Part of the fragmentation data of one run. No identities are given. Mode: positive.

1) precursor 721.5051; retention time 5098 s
703.678:999 704.629:960 661.557:532 184.090:434 663.585:392 595.458:331 702.872:313 686.655:247 705.592:207 678.735:193 647.655:181 533.454:179 636.509:170 662.626:158 493.404:153 637.480:153 685.382:144 401.266:132 633.429:131 623.555:116 579.555:112 604.912:106 559.507:104 387.296:101 687.668:100 277.195:92 475.428:91 588.438:90 465.338:88 627.655:88 679.634:85 665.460:81 674.680:81 357.433:81 658.918:79 641.569:78

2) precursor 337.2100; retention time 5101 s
123.117:999 109.101:845 319.267:824 95.086:793 121.100:776 231.170:461 151.147:434 208.143:424 108.997:415 123.080:414 166.974:377 94.964:338 104.991:337

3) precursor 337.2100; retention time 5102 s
319.290:999 277.261:239 320.220:132 295.367:125 301.276:99 291.230:87 263.216:72 279.115:69 221.179:62 321.188:49 253.094:48 207.217:46 119.061:44 292.250:42

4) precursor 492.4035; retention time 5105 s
474.498:999 475.363:456 447.469:373 432.282:277 434.411:257 433.298:211 457.400:181 325.357:170 456.454:167 446.415:165 450.521:138 343.152:137 484.534:122 451.199:121 404.387:114 476.185:114 462.734:106 348.330:99 408.305:98 396.312:91 449.476:90 430.092:86 390.357:85 407.258:81 308.112:79 376.388:64 436.458:62 437.177:61 271.203:60 293.237:60 353.222:60 405.312:59 391.116:58 415.084:57 269.222:55 264.939:50

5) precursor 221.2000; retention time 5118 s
221.201:999 160.926:12 165.055:5 179.106:5

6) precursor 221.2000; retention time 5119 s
203.198:999 161.136:291 163.148:212 193.224:198 177.197:125 165.147:122 121.124:96 204.128:95 164.197:84 177.911:72

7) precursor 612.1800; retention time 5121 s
357.067:999 355.069:604 356.070:365 221.083:212 149.044:157 417.034:140 299.061:130 239.094:117 301.058:113 285.009:97 402.981:84 287.006:84 223.080:81 281.051:77 420.992:69 283.048:66 241.091:58 491.053:55 222.084:51 286.010:51 300.060:49

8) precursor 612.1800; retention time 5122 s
357.110:999 355.103:600 356.196:407 595.338:144 594.432:112 579.135:100 371.283:51 373.216:48 283.150:47

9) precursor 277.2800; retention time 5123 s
146.120:999 132.088:363 259.176:100 203.190:58

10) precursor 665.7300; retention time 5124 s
609.474:999 647.845:491 646.840:304 608.581:252 648.779:172 553.446:104 630.643:85 352.407:63 552.422:48 353.421:47

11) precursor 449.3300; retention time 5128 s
431.444:999 291.325:541 290.300:416 141.162:333 432.499:196 433.242:176 389.456:166 289.309:154 309.326:149 308.351:147 391.287:112 99.136:93 413.482:85 387.327:84 336.305:82 407.357:71 414.378:56 390.255:50 422.106:49 307.131:49 365.009:48 149.039:46 270.249:45 358.816:43 369.375:42 143.099:41

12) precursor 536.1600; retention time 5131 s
299.061:999 281.051:608 415.036:586 149.045:387 476.869:204 359.028:157 503.106:122 167.055:111 344.976:107 223.063:99 221.084:95 341.017:86 417.856:77 239.094:56

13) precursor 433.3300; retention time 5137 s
98.984:999 210.949:144 208.952:104

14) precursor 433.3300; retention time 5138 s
320.917:999 322.907:836 289.147:348 275.113:283 415.405:258 141.025:210 127.136:199 210.940:145 416.387:136 319.002:128 307.201:102 321.876:101 85.120:90 293.270:89 323.904:69 209.009:67 99.116:56 149.029:51 345.079:50 375.312:45

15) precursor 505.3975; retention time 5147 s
487.472:999 497.098:275 488.343:151 417.313:148 283.270:147 447.364:122 281.121:119 469.542:117 488.949:111 445.491:107 442.535:99 461.561:77 451.471:68 427.290:66 253.210:59 355.028:58 419.432:57 357.423:51 459.657:49 421.307:49 413.489:47 347.377:43 255.243:43 345.296:42 433.241:42 452.361:42 479.293:41 430.438:41 431.362:40

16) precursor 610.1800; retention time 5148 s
355.069:999 285.009:245 221.084:236 299.061:215 591.662:167 149.045:148 353.396:144 239.094:142 296.330:125 281.051:114 415.036:104 297.334:98 400.984:97 352.393:89 418.995:79 344.976:44 167.055:43 592.665:41

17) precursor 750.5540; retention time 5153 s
732.648:999 364.222:606 390.423:459 387.251:430 626.739:321 733.556:308 690.564:170 665.368:165 663.506:139 361.350:135 691.532:123 532.581:87 392.350:86 453.941:83 184.087:82 599.024:81 708.200:80 548.479:74 577.647:73 648.628:72 704.796:72 443.472:71 292.306:70 609.683:69 517.937:64 706.521:64 660.752:64 580.437:61 611.883:60 567.062:59 605.781:58 657.993:58 608.552:57 622.492:56 718.731:52 541.680:52

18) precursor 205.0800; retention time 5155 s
149.065:999 187.181:353 130.979:272 188.175:170 121.163:147 176.026:56 59.923:52 200.899:45

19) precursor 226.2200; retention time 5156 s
167.114:999 166.051:934 208.164:268 100.130:222 141.148:200 150.175:180 209.173:111 168.022:70 184.191:70

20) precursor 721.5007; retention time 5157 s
703.793:999 704.840:346 661.665:343 184.135:274 702.769:255 595.650:249 636.224:242 597.726:215 663.720:186 662.621:161 685.720:140 617.507:137 687.728:126 686.659:117 580.674:113 353.296:105 575.563:103 435.334:102 571.444:101 633.334:90 549.696:90 594.451:89 589.532:87 534.406:87 603.604:81 363.322:78 563.735:77 526.839:75 677.803:75 660.053:75 578.449:74 644.720:74 569.649:70 507.698:70 647.551:69 489.345:68

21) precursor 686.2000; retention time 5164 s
361.025:999 359.028:887 343.015:497 149.045:481 221.084:474 341.017:460 360.027:443 225.042:441 357.066:432 355.069:413 554.614:345 239.094:299 285.009:260 342.018:257 431.086:255 299.062:236 356.069:180 223.079:166 281.051:156 553.615:155 167.055:137 227.039:123 287.007:121 301.058:109 286.008:99 300.060:97 402.981:95 226.043:94 255.231:93 420.990:92 377.362:90 222.085:88 150.044:88 240.095:81 241.089:71 151.041:70

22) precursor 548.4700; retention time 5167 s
133.085:999 310.330:699 500.459:697 264.270:618 102.935:555 98.049:527 111.914:500 123.114:491 361.167:468 106.886:467

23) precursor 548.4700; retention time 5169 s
531.533:999 530.476:800 475.472:395 488.370:156 540.009:151 464.227:146 489.458:118 490.505:115 487.488:82 513.263:82 503.415:79 474.271:70 460.516:70 407.345:68 463.193:63 506.253:63 505.403:59 283.111:57 471.445:55 502.445:53 362.307:50 418.300:49 436.415:48 399.400:47 402.773:41 363.212:40

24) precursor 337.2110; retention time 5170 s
319.265:999 238.254:123 291.315:120 179.164:118 301.210:105 279.250:94 235.260:91 295.332:75 280.337:71 320.279:70 123.069:63 267.321:62 195.144:61 263.267:60 276.012:53 293.193:50 305.317:43 183.189:42

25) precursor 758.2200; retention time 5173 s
184.073:999 299.061:266 359.028:190 149.045:176 281.051:156 415.036:107 341.017:98 355.069:92 221.084:86 225.042:86 344.976:64 239.094:61 167.055:53 285.009:53

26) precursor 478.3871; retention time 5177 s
419.852:999 360.838:401 322.914:391 304.905:136 167.993:119 263.902:66 418.857:63 106.882:48 109.101:44 378.839:44

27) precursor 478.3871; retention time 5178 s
460.435:999 461.402:908 419.352:297 418.391:229 443.242:165 393.232:150 396.400:119 420.258:111 433.525:111 442.355:111 421.338:100 359.895:82 448.813:80 404.279:77 459.477:74 434.353:70 380.412:69 394.141:65 348.280:62 347.336:59 241.294:56 391.249:56 462.467:54 156.997:54 422.414:53 372.306:53 415.402:52 455.042:51 311.182:51 213.130:51 405.358:49 432.439:48 439.418:48 438.237:41

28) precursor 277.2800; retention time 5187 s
146.147:999 132.132:317 259.150:101 235.142:42

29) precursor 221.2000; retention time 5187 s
221.201:999 160.927:12

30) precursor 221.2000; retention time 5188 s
165.164:999 204.166:699 179.129:684 161.143:610 175.187:454 123.114:396 125.082:252 137.120:192 139.089:188 151.155:174 177.034:152 162.035:143 163.165:136 152.139:100 175.878:93 192.229:64 64.938:64

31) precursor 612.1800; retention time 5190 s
357.067:999 355.069:596 285.009:370 221.084:364 356.070:336 149.045:319 287.006:275 299.061:244 239.094:239 301.059:183 286.009:162 402.982:158 223.080:146 281.051:131 420.991:125 241.091:113 417.034:110 167.055:106 222.084:99 300.061:99 283.047:94 346.974:66 240.095:66 151.042:59 266.997:57 282.051:54 344.975:49 150.044:43 401.984:41 283.262:40

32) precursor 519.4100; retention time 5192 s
501.463:999 459.328:281 502.355:193 281.238:135 483.424:134 461.340:125 387.271:102 388.402:97 503.387:91 475.430:88 445.314:78 253.222:77 375.733:74 431.480:70 333.191:61 457.410:60 181.034:48 487.344:48 477.251:48 433.989:47 403.133:45 401.221:43 271.172:42 435.196:41 443.463:41 413.312:40

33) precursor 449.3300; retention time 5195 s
431.356:999 290.224:823 141.154:478 291.231:434 432.387:329 309.316:281 389.237:254 433.231:242 289.306:226 391.417:160 361.379:104 330.264:101 99.006:80 399.428:76 365.266:76 149.111:73 377.096:71 335.386:67 86.104:65 183.024:64 347.245:61 367.185:54 100.123:54 308.261:52 419.176:51 413.475:47 408.276:47 405.238:46 280.169:44 374.251:42 329.304:42 307.264:42 417.193:41

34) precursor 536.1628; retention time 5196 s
299.061:999 149.045:623 281.051:614 344.976:332 415.036:199 167.055:175 417.856:156 359.028:132 221.084:119 223.063:88 225.043:84 326.965:77 341.017:70 239.095:63 320.919:50 358.844:41

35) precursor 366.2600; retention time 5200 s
348.215:999 349.232:456 306.118:400 307.128:196 308.189:150 282.318:123 322.206:118 221.237:107 292.151:79 239.224:78 330.333:70 280.103:67 331.365:61 300.205:55 254.746:54 296.289:53 146.847:52 175.188:52 321.107:51 136.895:51 238.156:48 279.231:47 295.176:47 226.265:47 324.286:46 202.071:45 293.048:45 266.188:45 252.302:43 260.240:43 309.133:42

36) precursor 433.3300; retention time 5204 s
98.984:999 210.949:146 208.953:112

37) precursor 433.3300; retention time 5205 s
320.932:999 322.908:744 275.061:278 289.237:235 415.381:207 141.068:187 416.373:167 127.089:165 210.944:131 321.958:113 319.037:101 307.175:91 154.166:73 208.934:67 85.090:52 293.235:48 373.280:48 345.128:46 397.377:46 375.315:42

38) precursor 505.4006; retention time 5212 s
487.476:999 283.116:162 488.482:153 497.033:145 445.399:141 447.386:125 281.178:85 401.403:85 461.375:83 417.212:79 223.074:64 282.115:61 151.120:59 470.539:56 431.421:53 469.541:53 333.298:51 446.370:48 489.192:47 221.205:47 420.449:44 391.302:43 463.269:43 459.471:42 406.737:40

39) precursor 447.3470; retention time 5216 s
289.089:999 141.059:525 307.179:272 85.079:101 99.068:93 431.220:69

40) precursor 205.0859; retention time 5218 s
149.163:999 187.083:523 188.022:298 164.069:288 177.188:268 163.129:240 158.926:199 161.134:175 135.098:158 144.089:114 123.124:92 151.022:72 121.139:62

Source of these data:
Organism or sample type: Homo sapiens
Instrument: LTQ Orbitrap Velos
This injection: treatment: icMERS-CoV infection; time: 24 h; material: primary lung fibroblasts; method: lipidomics LC-MS/MS, HSST3 column, positive mode
Project: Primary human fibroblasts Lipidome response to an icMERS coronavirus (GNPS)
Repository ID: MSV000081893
